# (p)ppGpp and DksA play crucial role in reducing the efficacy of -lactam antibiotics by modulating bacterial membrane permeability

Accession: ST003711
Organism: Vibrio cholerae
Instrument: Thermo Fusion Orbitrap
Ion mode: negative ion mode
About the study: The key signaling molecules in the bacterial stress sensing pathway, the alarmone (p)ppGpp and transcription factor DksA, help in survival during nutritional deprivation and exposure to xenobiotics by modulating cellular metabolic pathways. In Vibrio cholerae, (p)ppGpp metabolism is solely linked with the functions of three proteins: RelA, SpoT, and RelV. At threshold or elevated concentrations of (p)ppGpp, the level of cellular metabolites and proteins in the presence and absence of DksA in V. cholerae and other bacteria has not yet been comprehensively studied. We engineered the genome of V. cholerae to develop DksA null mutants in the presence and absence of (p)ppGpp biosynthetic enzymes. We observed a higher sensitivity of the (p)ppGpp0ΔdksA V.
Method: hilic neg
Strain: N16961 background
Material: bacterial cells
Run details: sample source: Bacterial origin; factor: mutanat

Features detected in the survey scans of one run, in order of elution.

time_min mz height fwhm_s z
4.69 266.8818 2.0e4 28 -
4.69 212.9339 1.8e4 30 -
4.69 422.8645 1.4e4 11 -
4.69 474.0438 1.1e4 21 -
4.69 330.9607 1.1e4 12 -
4.69 428.9844 1.0e4 7 -
4.69 508.6644 8.4e3 30 -
4.69 250.9078 6.4e3 23 -
4.69 556.7350 6.4e3 9 -
4.72 613.2655 4.6e4 12 2
4.72 264.8846 2.7e4 28 -
4.72 340.8144 2.7e4 30 -
4.72 117.0311 2.0e4 9 -
4.72 214.9965 1.2e4 25 -
4.72 116.6840 1.0e4 12 -
4.72 518.7791 9.5e3 25 -
4.72 117.3560 9.0e3 21 -
4.72 322.8433 8.0e3 21 -
4.72 116.9450 6.2e3 16 -
4.72 440.7238 4.4e3 12 -
4.75 444.8464 1.4e4 23 -
4.75 592.7116 6.9e3 19 -
4.78 135.0297 3.6e4 53 -
4.78 146.0457 3.6e4 7 -
4.78 283.0686 3.3e4 9 -
4.78 719.4874 2.7e4 18 1
4.78 192.0336 2.5e4 7 -
4.78 256.0595 2.5e4 37 -
4.78 173.0567 2.4e4 9 -
4.78 208.9346 1.9e4 7 -
4.78 745.5028 1.7e4 14 1
4.78 345.0803 1.2e4 21 -
4.78 393.9908 1.2e4 23 -
4.78 178.0370 1.1e4 18 -
4.78 194.9059 8.5e3 35 -
4.78 258.0565 8.2e3 41 -
4.78 207.0511 6.7e3 69 -
4.78 283.0815 5.7e3 18 -
4.78 201.1245 4.8e3 9 -
4.80 136.8630 1.9e4 21 -
4.80 113.0243 1.7e4 55 -
4.80 600.2578 1.3e4 11 2
4.80 717.4715 1.3e4 12 -
4.80 465.9263 1.1e4 25 -
4.80 225.0618 6.2e3 9 -
4.80 582.5972 4.2e3 14 -
4.83 242.0519 1.7e4 30 -
4.83 161.0454 1.7e4 39 -
4.83 143.0348 1.3e4 32 -
4.83 377.1356 1.2e4 11 -
4.83 662.5212 6.5e3 36 -
4.83 644.5500 5.2e3 16 -
4.86 357.7189 5.9e3 12 -
4.86 678.4955 5.4e3 28 -
4.86 469.9208 4.8e3 12 -
4.89 362.7964 1.7e4 30 -
4.89 510.6616 1.4e4 34 -
4.89 438.7263 1.2e4 34 -
4.89 524.6383 1.1e4 32 -
4.89 380.0616 1.1e4 23 -
4.89 267.0737 9.7e3 16 -
4.89 660.5242 8.0e3 30 -
4.89 364.7937 7.2e3 28 -
4.89 676.4981 6.8e3 30 -
4.89 687.4792 6.7e3 27 -
4.89 734.4565 6.7e3 16 -
4.89 549.9738 6.6e3 21 -
4.89 684.6156 5.9e3 25 -
4.89 155.0097 5.5e3 14 -
4.92 277.8610 5.0e4 30 -
4.92 279.8581 4.6e4 30 -
4.92 283.0879 4.0e4 25 -
4.92 452.7029 2.5e4 36 -
4.92 454.7003 1.9e4 32 -
4.92 601.1532 1.7e4 25 -
4.92 528.6329 1.6e4 32 -
4.92 356.0171 1.4e4 25 -
4.92 391.9938 1.4e4 25 -
4.92 434.7317 1.3e4 18 -
4.92 248.9106 9.2e3 27 -
4.92 610.6831 6.8e3 7 -
4.92 494.6878 6.7e3 21 -
4.92 503.8823 5.6e3 21 -
4.92 180.0594 5.3e3 14 -
4.92 214.9310 5.3e3 9 -
4.92 366.0459 5.3e3 9 -
4.92 606.6883 5.2e3 9 -
4.95 117.0039 1.8e4 7 -
4.95 241.8843 1.6e4 28 -
4.95 281.8552 1.5e4 14 -
4.95 467.9236 1.0e4 23 -
4.95 604.5628 6.8e3 14 -
5.01 526.6355 1.8e4 32 -
5.01 512.6588 1.7e4 32 -
5.01 584.5942 8.8e3 30 -
5.01 141.0556 7.2e3 23 -
5.01 674.5006 7.0e3 14 -
5.01 244.9825 7.0e3 21 -
5.01 570.6177 4.8e3 11 -
5.04 586.5915 9.5e3 23 -
